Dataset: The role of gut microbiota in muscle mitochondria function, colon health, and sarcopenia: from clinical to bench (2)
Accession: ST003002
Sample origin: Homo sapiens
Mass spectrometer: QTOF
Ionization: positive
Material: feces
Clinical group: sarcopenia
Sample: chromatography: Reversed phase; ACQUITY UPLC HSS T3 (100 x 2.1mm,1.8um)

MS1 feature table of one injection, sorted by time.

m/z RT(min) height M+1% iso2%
694.138 0.15 2.5e2 - -
925.012 0.30 2.8e2 - -
694.139 0.35 2.8e2 - -
130.159 0.35 3.4e2 - -
130.159 0.43 3.7e2 - -
694.139 0.54 3.0e2 - -
158.963 0.60 3.5e2 - -
112.896 0.69 1.3e3 - -
458.930 0.69 1.2e3 - -
285.893 0.69 1.1e3 - -
616.916 0.69 1.1e3 - -
365.860 0.69 7.1e2 - -
369.914 0.69 6.8e2 - -
114.893 0.69 6.7e2 - -
365.036 0.69 4.0e2 - -
141.913 0.69 3.5e2 - -
556.907 0.70 1.4e3 - -
463.012 0.70 1.1e3 - -
392.905 0.70 1.0e3 - -
237.891 0.70 7.9e2 - -
209.008 0.70 7.1e2 - -
380.925 0.70 6.3e2 - -
558.907 0.70 5.6e2 - -
460.929 0.70 4.1e2 - -
465.012 0.70 4.0e2 - -
84.911 0.70 4.0e2 - -
714.892 0.70 3.7e2 - -
670.857 0.70 1.1e3 - -
318.918 0.70 9.4e2 - -
432.869 0.70 6.6e2 - -
654.883 0.70 6.1e2 - -
418.978 0.70 6.0e2 - -
300.945 0.70 5.1e2 - -
335.867 0.70 4.9e2 - -
398.922 0.70 4.3e2 - -
225.022 0.70 3.3e2 - -
478.903 0.70 2.8e2 - -
610.849 0.71 1.4e3 - -
530.845 0.71 1.3e3 - -
628.821 0.71 1.1e3 - -
514.871 0.71 7.3e2 - -
416.895 0.71 6.2e2 - -
672.856 0.71 5.1e2 - -
336.891 0.71 4.8e2 - -
594.874 0.71 4.6e2 - -
560.987 0.71 3.8e2 - -
146.166 0.72 1.4e3 - -
189.160 0.73 7.9e2 - -
325.092 0.73 4.4e2 - -
321.001 0.73 4.1e2 - -
227.116 0.74 1.4e3 - -
261.928 0.74 1.2e3 - -
197.990 0.74 7.7e2 - -
165.966 0.74 7.6e2 - -
226.867 0.74 5.9e2 - -
247.085 0.74 3.8e2 - -
168.042 0.74 2.7e2 - -
341.110 0.75 1.3e3 - -
252.015 0.75 9.4e2 - -
223.972 0.75 7.0e2 - -
200.068 0.76 7.6e2 - -
359.904 0.77 4.8e2 - -
376.929 0.78 1.5e3 - -
334.893 0.79 9.5e2 - -
528.846 0.79 7.7e2 - -
316.920 0.79 7.2e2 - -
236.915 0.79 5.9e2 - -
131.155 0.79 3.5e2 - -
218.943 0.79 3.5e2 - -
271.069 0.80 3.1e2 - -
184.073 0.80 1.6e3 - -
268.231 0.80 1.5e3 - -
201.160 0.80 1.1e3 - -
191.983 0.80 9.5e2 - -
116.107 0.80 7.0e2 - -
125.000 0.80 5.0e2 - -
183.112 0.81 1.3e3 - -
317.170 0.81 1.2e3 - -
287.160 0.81 9.0e2 - -
107.126 0.81 6.9e2 - -
197.128 0.81 6.8e2 - -
176.165 0.81 4.6e2 - -
143.118 0.82 1.6e3 - -
123.092 0.82 1.3e3 - -
260.053 0.82 1.2e3 - -
153.102 0.82 7.5e2 - -
135.091 0.82 7.4e2 - -
239.139 0.82 7.3e2 - -
293.063 0.82 6.7e2 - -
367.100 0.82 4.8e2 - -
315.155 0.82 2.6e2 - -
149.107 0.83 1.7e3 - -
87.044 0.83 1.7e3 - -
138.055 0.83 1.5e3 - -
141.065 0.83 1.3e3 - -
70.065 0.83 1.2e3 - -
525.120 0.83 1.1e3 - -
83.050 0.83 9.4e2 - -
137.071 0.83 9.2e2 - -
103.040 0.83 8.0e2 - -
